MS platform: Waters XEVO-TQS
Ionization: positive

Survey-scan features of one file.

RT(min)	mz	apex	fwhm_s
14.16	498.119	1.2e7	7
14.18	326.113	1.4e7	15
14.20	612.441	1.4e7	19
14.20	268.498	1.3e7	11
14.22	326.177	1.5e7	116
14.24	460.672	1.2e7	5
14.29	401.907	1.2e7	13
14.31	326.049	1.4e7	7
14.31	349.223	1.3e7	18
14.34	609.369	1.5e7	16
14.36	761.003	1.4e7	30
14.36	326.561	1.3e7	29
14.38	362.794	1.4e7	18
14.38	334.820	1.3e7	13
14.43	401.971	1.3e7	16
14.45	154.606	1.3e7	10
14.45	348.967	1.3e7	17
14.46	516.746	1.5e7	38
14.46	402.548	1.2e7	13
14.50	686.627	1.5e7	59
14.52	488.581	1.4e7	10
14.57	349.031	1.5e7	28
14.62	488.517	1.4e7	36
14.64	831.346	1.2e7	5
14.68	760.747	1.6e7	33
14.68	155.182	1.5e7	49
14.68	761.131	1.2e7	21
14.68	240.586	1.2e7	6
14.69	612.377	1.4e7	44
14.69	834.546	1.3e7	11
14.71	761.067	1.3e7	7
14.73	154.670	1.4e7	18
14.75	326.049	1.3e7	18
14.78	612.313	1.4e7	6
14.78	349.223	1.3e7	4
14.80	569.939	1.5e7	12
14.82	460.672	1.4e7	10
14.85	349.351	1.2e7	5
14.87	609.369	1.2e7	6
